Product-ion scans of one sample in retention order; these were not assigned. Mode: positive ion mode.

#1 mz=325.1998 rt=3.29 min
325.1986 76
307.1896 45
289.1792 36
151.1118 26
149.0963 29
135.0804 32
133.1011 32
127.0755 35
125.0959 28
123.0803 45
119.0857 31
113.0597 35
109.0649 53
107.0855 31
99.0441 100
97.0649 26
95.0855 35
95.0491 27
93.0699 31
83.0493 33
81.0700 24
71.0494 61

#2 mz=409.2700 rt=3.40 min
165.0911 50
153.0910 47
151.1119 47
149.0960 59
137.0958 53
135.0803 60
133.1010 54
125.0960 99
123.0805 69
123.0429 71
121.1011 45
119.0853 52
111.0803 55
109.1012 47
109.0648 76
107.0854 64
99.0439 100
97.0648 44
95.0855 44
95.0493 57
93.0699 53
85.0649 74

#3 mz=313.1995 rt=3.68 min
313.1982 100
277.2156 8
271.1516 10
248.9001 7
149.0962 6
135.1167 6
133.1012 6
125.0962 13
121.1011 10
111.0805 7
109.1012 8
109.0650 11
107.0856 12
99.0803 7
99.0440 8
97.0647 8
95.0855 13
93.0699 9
83.0493 6
81.0701 12
71.0495 6
67.0545 7

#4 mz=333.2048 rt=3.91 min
333.2037 100
315.1942 13
297.1858 7
287.2011 5
279.2317 3
269.1907 6
231.1381 4
137.0599 3
133.1012 3
127.0754 3
123.1168 3
121.1012 5
119.0853 3
109.1011 6
107.0857 5
105.0700 4
95.0856 8
95.0492 3
93.0700 5
85.0648 3
81.0700 8
67.0546 4

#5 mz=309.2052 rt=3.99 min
291.1949 100
273.1847 50
193.1223 33
175.1117 29
147.1170 28
135.0806 28
133.1011 29
125.0961 33
123.0805 54
121.1012 39
109.1013 35
109.0649 29
107.0856 43
105.0701 28
99.0805 35
99.0441 85
95.0856 40
95.0492 32
93.0700 37
81.0702 36
71.0495 34
59.0497 29

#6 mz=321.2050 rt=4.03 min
321.2039 100
303.1949 15
235.1328 13
151.0756 10
135.0808 8
133.1014 12
127.0755 8
123.0804 14
121.1014 8
119.0857 9
109.1012 8
109.0650 16
107.0856 11
105.0699 7
99.0803 9
99.0441 9
97.0649 8
95.0857 14
95.0493 7
93.0699 13
81.0702 13
71.0495 7

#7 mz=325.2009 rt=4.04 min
325.1988 81
307.1899 81
289.1790 100
163.1120 61
161.0960 51
137.0961 56
135.0806 69
133.1011 52
125.0960 60
123.0804 88
121.1013 52
109.1015 51
109.0650 79
107.0855 69
99.0807 52
99.0441 95
95.0857 63
95.0490 69
93.0701 62
81.0700 54
71.0494 44
69.0703 47

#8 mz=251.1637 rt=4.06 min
251.1620 100
233.1539 73
173.1325 36
163.1123 35
147.1169 50
145.1017 41
135.0809 38
133.1014 34
125.0961 35
123.0808 50
121.1011 58
119.0854 37
109.1012 34
109.0651 36
107.0858 57
105.0700 40
95.0856 84
93.0700 66
85.0653 38
81.0701 61
67.0546 45
59.0496 54

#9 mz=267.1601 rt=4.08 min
267.1574 100
249.1853 43
249.1484 51
231.1377 45
209.1172 51
181.1227 46
167.1067 32
139.1118 35
133.1012 35
123.0806 49
121.1013 44
111.0806 32
109.1012 33
109.0649 32
107.0854 59
105.0699 32
99.0807 45
99.0442 50
95.0856 57
93.0700 32
81.0701 44
71.0859 45

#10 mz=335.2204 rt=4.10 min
335.2195 100
189.1120 5
179.1054 5
175.0966 6
151.1115 6
145.1013 5
135.0803 5
133.1012 5
129.0911 22
125.0960 9
123.0807 5
121.1012 5
119.0855 6
111.0806 8
109.1011 5
107.0856 9
105.0700 5
95.0856 7
93.0702 6
83.0857 10
81.0701 7
55.0548 4

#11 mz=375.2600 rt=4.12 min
357.2415 40
339.2317 46
183.1017 48
165.0909 44
163.1121 70
161.0965 43
159.1171 52
155.1067 46
135.0803 43
133.1013 58
125.0962 100
123.0806 80
121.1010 83
119.0856 63
111.0804 75
109.1012 59
109.0648 51
107.0857 96
99.0441 65
95.0856 81
93.0700 97
81.0701 89

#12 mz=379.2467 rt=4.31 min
379.2455 80
209.1173 100
183.1378 40
155.1068 31
151.1119 31
149.1329 44
147.1167 44
145.1013 32
133.1011 47
127.1119 46
125.0961 85
123.0807 39
121.1012 78
119.0853 38
109.1012 59
109.0652 33
107.0855 64
99.0442 64
95.0856 66
93.0699 69
81.0700 52
71.0495 35

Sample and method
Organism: Homo sapiens
Instrument: Q Exactive
Method: C18 positive ESI, Q Exactive
Extract: ethanol-water (9:1)
Material: anal region
Clinical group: healthy
Project: Amerindians UrbanizationGradient
Repository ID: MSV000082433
